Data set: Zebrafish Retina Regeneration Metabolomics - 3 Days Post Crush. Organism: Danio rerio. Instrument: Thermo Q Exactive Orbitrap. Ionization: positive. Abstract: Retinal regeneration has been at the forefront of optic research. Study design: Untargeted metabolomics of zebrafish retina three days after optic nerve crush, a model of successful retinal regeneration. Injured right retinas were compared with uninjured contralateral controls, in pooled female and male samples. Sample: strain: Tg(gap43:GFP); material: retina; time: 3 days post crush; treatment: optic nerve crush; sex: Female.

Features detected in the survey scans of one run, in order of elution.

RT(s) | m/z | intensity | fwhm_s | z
289 | 128.057 | 2.5e5 | 5 | -
289 | 414.055 | 2.2e5 | 4 | -
289 | 318.166 | 2.1e5 | 6 | -
289 | 433.119 | 2.0e5 | 4 | -
289 | 244.062 | 1.8e5 | 10 | -
290 | 273.120 | 1.2e6 | 4 | 1
290 | 194.129 | 1.1e6 | 6 | 1
290 | 76.076 | 9.9e5 | 9 | -
290 | 253.166 | 8.0e5 | 8 | 1
290 | 210.062 | 5.9e5 | 5 | -
290 | 232.044 | 4.0e5 | 15 | -
290 | 315.075 | 3.7e5 | 5 | -
290 | 452.204 | 3.2e5 | 5 | -
290 | 338.014 | 2.8e5 | 4 | -
290 | 160.097 | 1.8e5 | 10 | -
290 | 176.128 | 1.4e5 | 16 | -
290 | 178.107 | 1.4e5 | 8 | -
291 | 168.052 | 2.6e6 | 5 | 1
291 | 170.970 | 1.1e6 | 7 | -
291 | 408.178 | 1.1e6 | 4 | -
291 | 178.072 | 2.8e5 | 13 | -
291 | 190.033 | 2.7e5 | 4 | -
291 | 148.988 | 2.5e5 | 6 | -
291 | 186.944 | 2.0e5 | 5 | -
291 | 318.950 | 1.9e5 | 5 | -
291 | 150.077 | 1.9e5 | 6 | -
292 | 466.183 | 1.1e6 | 6 | 1
293 | 494.215 | 2.2e5 | 5 | -
293 | 549.166 | 2.1e5 | 4 | -
293 | 201.160 | 1.5e5 | 7 | -
293 | 135.003 | 1.4e5 | 4 | -
294 | 153.054 | 1.5e6 | 4 | -
294 | 88.076 | 5.0e5 | 49 | -
294 | 233.175 | 1.7e5 | 71 | -
294 | 258.183 | 1.6e5 | 5 | -
295 | 394.162 | 2.1e6 | 4 | 1
295 | 527.184 | 1.4e6 | 6 | 1
295 | 182.129 | 1.0e6 | 6 | 1
295 | 135.030 | 5.0e5 | 4 | -
295 | 152.052 | 3.0e5 | 4 | -
295 | 212.139 | 2.4e5 | 7 | -
295 | 412.194 | 2.2e5 | 6 | -
295 | 582.231 | 2.0e5 | 6 | 1
295 | 152.050 | 1.5e5 | 7 | -
295 | 150.077 | 1.5e5 | 10 | -
296 | 285.096 | 1.7e6 | 7 | 1
296 | 144.066 | 8.3e5 | 9 | 1
296 | 482.178 | 7.4e5 | 13 | 1
296 | 342.152 | 6.4e5 | 6 | 1
296 | 152.061 | 2.2e5 | 12 | -
296 | 71.024 | 2.0e5 | 8 | -
296 | 110.035 | 1.7e5 | 7 | -
296 | 152.052 | 1.7e5 | 8 | -
296 | 519.313 | 1.4e5 | 4 | -
297 | 174.124 | 1.5e6 | 7 | 1
297 | 328.136 | 5.0e5 | 6 | -
297 | 152.060 | 4.2e5 | 8 | 1
297 | 246.108 | 3.1e5 | 7 | -
297 | 474.256 | 2.8e5 | 6 | 1
298 | 221.092 | 7.8e5 | 7 | 1
298 | 284.090 | 5.9e5 | 8 | -
298 | 87.092 | 2.6e5 | 29 | -
298 | 509.247 | 2.6e5 | 4 | -
298 | 422.157 | 2.2e5 | 4 | -
298 | 277.111 | 1.9e5 | 6 | -
298 | 263.139 | 1.5e5 | 6 | -
299 | 152.118 | 8.6e5 | 4 | -
299 | 253.128 | 8.2e5 | 7 | 1
299 | 244.083 | 6.5e5 | 6 | -
299 | 605.146 | 4.0e5 | 7 | 1
299 | 270.154 | 3.9e5 | 7 | -
299 | 209.092 | 3.3e5 | 5 | -
299 | 444.618 | 2.2e5 | 6 | 2
299 | 586.164 | 1.5e5 | 6 | -
299 | 171.103 | 1.4e5 | 10 | -
300 | 276.180 | 1.8e6 | 5 | 1
300 | 91.114 | 1.0e6 | 10 | -
300 | 72.081 | 2.7e5 | 44 | -
300 | 344.084 | 2.5e5 | 5 | -
300 | 366.187 | 2.4e5 | 5 | -
300 | 611.154 | 2.0e5 | 6 | -
300 | 231.080 | 1.9e5 | 7 | -
300 | 307.078 | 1.7e5 | 7 | -
300 | 328.063 | 1.5e5 | 12 | -
301 | 257.074 | 6.7e5 | 6 | 1
301 | 174.039 | 3.8e5 | 5 | -
301 | 268.104 | 3.7e5 | 12 | -
301 | 273.048 | 3.1e5 | 6 | -
301 | 145.170 | 2.9e5 | 57 | -
301 | 207.098 | 1.9e5 | 5 | -
301 | 159.113 | 1.8e5 | 12 | -
301 | 229.108 | 1.7e5 | 5 | -
301 | 316.114 | 1.6e5 | 7 | -
302 | 114.066 | 2.1e6 | 38 | 1
302 | 137.046 | 1.7e6 | 6 | 1
302 | 225.134 | 5.5e5 | 5 | -
302 | 203.103 | 3.4e5 | 8 | -
302 | 133.099 | 2.2e5 | 7 | -
302 | 187.144 | 1.6e5 | 4 | -
302 | 216.054 | 1.6e5 | 7 | -
